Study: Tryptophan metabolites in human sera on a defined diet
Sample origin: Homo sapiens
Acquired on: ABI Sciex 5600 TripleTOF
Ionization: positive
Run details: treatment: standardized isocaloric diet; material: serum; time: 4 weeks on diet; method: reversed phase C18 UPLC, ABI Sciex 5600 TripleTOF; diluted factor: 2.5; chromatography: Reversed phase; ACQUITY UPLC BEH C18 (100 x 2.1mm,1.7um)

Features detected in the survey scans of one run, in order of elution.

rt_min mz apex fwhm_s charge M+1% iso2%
14.15 454.346 3.8e3 7 - - -
14.15 494.827 3.8e3 7 - - -
14.15 267.675 1.2e3 9 2 34 -
14.18 496.397 2.8e5 7 1 47 10
14.18 478.385 2.7e3 7 - - -
14.22 276.260 1.1e3 14 - - -
14.22 365.175 9.9e2 9 1 20 -
14.26 465.301 1.5e4 7 1 24 -
14.26 443.315 7.8e3 7 1 26 -
14.26 460.343 2.0e3 11 1 31 -
14.26 281.278 1.7e3 11 - - -
14.26 401.333 1.3e3 14 1 31 -
14.26 445.365 1.1e3 14 - - -
14.26 489.398 9.6e2 11 - - -
14.30 320.291 5.3e3 11 1 31 -
14.34 335.163 8.4e3 9 - - -
14.34 303.265 3.6e3 11 - - -
14.34 205.106 2.2e3 9 - - -
14.34 313.178 2.0e3 11 - - -
14.34 393.270 1.4e3 7 - - -
14.38 219.196 1.2e3 9 - - -
14.41 284.325 3.1e4 14 1 20 3
14.41 438.348 2.1e3 9 1 39 -
14.41 353.216 1.0e3 14 - - -
14.45 298.307 9.9e3 12 1 23 2
14.45 480.400 9.4e3 11 1 22 -
14.45 320.292 8.7e3 14 - - -
14.45 280.294 7.6e3 12 1 19 -
14.45 280.685 1.6e3 9 - - -
14.45 263.264 1.4e3 14 1 22 -
14.49 482.417 1.7e4 7 - - -
14.49 443.316 2.3e3 14 - - -
14.49 393.269 2.2e3 12 - - -
14.49 449.342 2.2e3 9 - - -
14.49 489.339 1.5e3 18 - - -
14.49 371.286 1.4e3 12 - - -
14.49 475.362 1.2e3 16 2 54 -
14.49 497.380 1.0e3 16 - - -
14.53 301.174 3.1e3 9 1 19 -
14.53 308.328 2.7e3 14 1 24 -
14.53 283.273 2.5e3 9 - - -
14.53 463.287 2.0e3 11 - - -
14.53 149.037 1.2e3 12 - - -
14.53 348.326 1.1e3 11 1 33 -
14.53 287.231 1.1e3 12 - - -
14.64 479.317 1.0e4 9 - - -
14.64 457.333 4.7e3 9 1 30 -
14.64 413.314 2.3e3 30 1 26 7
14.64 465.335 2.0e3 11 1 31 -
14.64 425.338 1.9e3 18 1 29 -
14.64 474.361 1.6e3 9 - - -
14.64 257.275 1.2e3 18 1 16 -
14.64 407.326 9.7e2 14 1 36 -
14.68 214.202 1.1e4 7 1 16 -
14.68 212.186 6.7e3 7 - - -
14.68 177.144 2.0e3 7 - - -
14.68 228.219 1.7e3 11 - - -
14.68 226.203 1.3e3 7 - - -
14.72 236.187 4.6e3 7 - - -
14.72 353.288 3.6e3 9 1 14 -
14.72 197.173 2.8e3 7 - - -
14.72 350.268 2.5e3 9 - - -
14.72 464.367 1.5e3 11 - - -
14.72 312.287 1.3e3 9 - - -
14.72 467.354 1.1e3 16 - - -
14.72 149.146 1.0e3 7 - - -
14.76 200.184 5.0e3 9 - - -
14.76 256.254 2.3e3 9 - - -
14.76 183.156 2.1e3 9 - - -
14.76 222.169 1.5e3 9 - - -
14.76 135.129 9.8e2 9 - - -
14.80 479.316 1.6e4 7 1 28 -
14.80 457.331 9.0e3 7 1 26 6
14.80 474.360 2.2e3 5 - - -
14.84 242.237 1.2e3 7 - - -
14.87 228.255 1.1e4 7 - - -
14.87 324.326 1.0e3 11 1 24 -
14.91 214.201 5.6e4 9 - - -
14.91 212.186 1.4e4 9 - - -
14.91 197.173 1.2e4 9 - - -
14.91 236.186 7.7e3 9 - - -
14.91 149.146 3.5e3 9 - - -
14.91 161.147 2.9e3 9 - - -
14.91 159.131 1.5e3 14 - - -
14.91 235.178 1.3e3 7 - - -
14.91 95.093 1.1e3 11 - - -
14.95 451.216 1.5e3 9 - - -
14.99 352.284 4.5e4 9 1 18 2
14.99 170.134 2.5e4 7 - - -
14.99 172.150 2.5e4 7 - - -
14.99 155.121 1.8e4 7 - - -
14.99 153.105 1.6e4 7 - - -
14.99 109.110 1.1e4 9 - - -
14.99 135.092 1.1e4 9 - - -
14.99 194.134 9.1e3 7 - - -
14.99 200.184 9.1e3 9 1 11 -
14.99 306.274 6.2e3 14 1 20 -
14.99 165.128 6.0e3 9 - - -
14.99 312.287 4.9e3 9 1 19 -
14.99 125.107 4.4e3 9 - - -
14.99 350.269 4.1e3 7 - - -
14.99 183.156 3.4e3 9 - - -
14.99 107.094 3.2e3 9 - - -
14.99 142.136 2.6e3 14 - - -
14.99 67.058 1.6e3 14 - - -
14.99 93.077 1.5e3 14 - - -
14.99 91.061 1.3e3 11 - - -
14.99 222.169 1.3e3 9 - - -
14.99 79.060 1.2e3 9 - - -
14.99 81.076 1.2e3 9 - - -
14.99 163.127 1.0e3 18 - - -
14.99 294.274 9.9e2 9 - - -
15.07 401.334 1.4e3 7 - - -
15.10 186.167 1.9e3 7 - - -
15.10 482.377 1.3e3 16 - - -
15.10 208.152 1.2e3 9 - - -
15.18 493.334 1.5e4 7 1 26 -
15.18 471.349 7.7e3 7 1 27 -
15.18 488.377 1.9e3 9 - - -
15.22 172.149 2.4e4 7 - - -
15.22 155.121 1.9e4 7 - - -
15.22 188.146 1.4e4 7 - - -
15.22 109.110 1.1e4 7 - - -
15.22 170.133 5.7e3 7 - - -
15.22 142.135 5.2e3 7 - - -
15.22 171.118 5.0e3 7 - - -
15.22 153.105 3.8e3 7 - - -
15.22 125.106 3.3e3 7 - - -
15.22 135.092 2.6e3 7 - - -
15.22 278.277 2.2e3 18 1 20 -
15.22 67.058 1.3e3 7 - - -
15.22 107.094 1.2e3 9 - - -
15.22 152.121 1.1e3 7 - - -
15.22 328.227 1.1e3 16 - - -
15.26 352.285 1.7e4 7 1 25 -
15.26 254.275 9.9e3 9 1 25 3
15.26 194.134 6.4e3 7 1 16 -
15.26 165.128 4.9e3 7 - - -
15.26 306.274 4.7e3 7 1 24 -
15.26 193.126 2.9e3 7 - - -
15.26 210.131 2.4e3 7 - - -
15.26 312.287 1.7e3 7 - - -
15.26 401.335 1.1e3 9 - - -
15.30 409.303 1.9e3 9 - - -
15.33 310.344 3.0e3 11 1 26 -
15.33 416.363 2.8e3 11 1 34 -
15.41 309.236 1.3e3 11 - - -
15.45 482.379 6.3e3 7 1 26 -
15.49 254.274 6.5e3 9 1 19 -
15.53 312.360 3.3e3 21 1 29 4
15.53 277.245 9.7e2 14 - - -
15.56 421.304 2.6e3 7 1 24 -
15.56 399.319 1.7e3 12 1 21 -
15.68 283.293 9.4e3 16 1 23 4
15.68 265.280 7.2e3 16 1 21 3
15.68 451.215 1.7e3 11 1 28 -
15.68 247.268 1.6e3 18 1 25 -
15.72 242.273 4.7e3 7 - - -
15.72 348.326 1.7e3 9 1 28 -
15.72 326.341 1.5e3 9 1 25 -
15.79 280.293 7.4e4 9 1 21 -
15.79 485.367 9.3e3 9 1 28 -
15.79 263.265 9.2e3 9 - - -
15.79 449.200 4.3e3 12 1 19 -
15.79 469.443 2.0e3 14 1 33 7
15.79 336.363 1.9e3 9 1 24 -
15.79 491.428 1.2e3 16 1 30 -
15.79 471.185 1.2e3 9 1 20 -
15.87 429.367 1.0e3 11 1 29 -
16.02 280.293 8.8e4 16 1 25 2
16.02 263.265 1.2e4 16 1 18 -
16.06 245.252 3.0e3 16 1 23 -
16.06 302.279 2.6e3 14 1 25 -
16.10 343.324 1.2e3 53 2 54 -
16.22 268.292 2.5e3 9 1 22 -
16.25 380.320 3.1e3 9 1 21 -
16.25 228.219 2.1e3 9 1 16 -
16.25 226.204 1.8e3 9 - - -
16.37 303.265 2.9e3 9 1 26 -
16.37 369.393 2.6e3 110 1 29 -
16.37 283.294 1.6e3 11 1 21 -
16.37 265.280 1.2e3 9 1 20 -
16.45 499.385 1.9e3 12 - - -
16.45 122.107 9.9e2 92 - - -
16.48 380.320 9.0e3 9 1 20 3
16.48 200.185 6.2e3 9 - - -
16.48 336.316 4.2e3 30 2 53 -
16.48 198.169 3.1e3 9 - - -
16.48 183.156 2.3e3 9 - - -
16.48 181.140 1.5e3 9 - - -
16.48 163.127 1.5e3 9 - - -
16.48 222.169 1.4e3 9 - - -
16.48 135.129 1.1e3 9 - - -
16.48 193.163 1.0e3 7 - - -
16.48 334.309 9.5e2 9 1 23 -
16.60 228.220 1.4e3 9 - - -
16.64 338.379 8.0e4 23 1 29 4
16.64 279.262 2.0e4 9 - - -
16.64 261.249 1.1e3 9 1 21 -
16.64 337.316 9.7e2 30 - - -
16.68 437.338 5.5e3 9 1 27 5
16.68 415.354 2.3e3 9 - - -
16.68 321.351 1.8e3 18 1 27 -
16.68 397.341 1.5e3 9 - - -
16.68 184.091 1.3e3 23 1 9 -
16.68 257.202 1.0e3 9 - - -
16.75 329.308 8.7e3 18 2 57 -
16.87 256.290 2.0e5 9 1 23 2
16.87 380.320 4.0e3 11 1 20 -
16.87 193.163 1.4e3 7 - - -
16.87 222.169 1.2e3 9 - - -
16.91 200.184 1.9e3 9 - - -
16.91 216.181 1.2e3 7 - - -
16.94 356.334 1.7e3 28 2 47 -
16.98 413.313 1.5e4 23 1 27 -
17.02 279.189 1.2e3 23 1 20 -
17.10 149.037 1.6e3 23 1 10 -
17.14 391.329 9.0e3 23 1 27 -
17.14 261.176 9.6e2 25 1 20 -
17.25 54.012 6.9e3 32 - - -
17.40 398.809 1.4e3 30 - - -
17.48 282.309 2.2e5 14 1 27 6
17.48 265.281 1.4e4 14 1 30 -
17.48 247.268 6.8e3 12 1 20 5
17.48 281.421 5.7e3 16 - - -
17.48 329.283 4.6e3 7 1 26 -
17.48 304.294 3.7e3 16 - - -
17.48 283.170 2.4e3 11 - - -
17.48 305.296 1.4e3 18 - - -
17.52 269.256 1.6e3 11 - - -
17.60 237.247 1.1e3 11 1 24 -
17.60 255.259 9.9e2 14 1 19 -
17.67 398.809 9.7e2 25 - - -
17.71 60.048 1.1e3 23 - - -
17.79 282.309 1.1e5 16 - - -
17.79 283.312 3.9e4 16 - - -
17.79 56.053 9.7e2 23 - - -
17.90 265.281 5.7e3 14 1 24 3
17.90 284.316 4.2e3 14 1 10 -
17.90 247.268 2.3e3 14 - - -
17.90 281.421 1.7e3 14 - - -
17.90 304.294 1.5e3 14 - - -
18.02 305.281 9.0e3 11 1 22 2
18.02 287.269 1.0e3 11 1 21 -
18.17 56.052 1.2e3 18 - - -
18.32 343.325 1.1e4 39 2 58 -
18.36 344.328 1.4e3 39 2 25 -
18.36 184.091 1.1e3 41 1 8 -
18.40 270.308 1.4e3 9 1 19 -
18.44 263.265 1.0e4 9 1 19 -
18.44 281.278 1.0e4 9 1 20 -
18.44 245.252 2.1e3 9 1 21 -
18.59 331.300 1.7e3 9 - - -
18.98 398.808 1.6e3 34 2 54 -
19.05 369.393 3.3e3 32 - - -
19.05 370.397 1.5e3 44 - - -
19.09 342.317 2.8e3 28 2 52 -
19.09 228.219 1.8e3 9 1 19 -
19.09 408.355 1.8e3 11 1 23 -
19.09 226.204 1.4e3 9 1 19 -
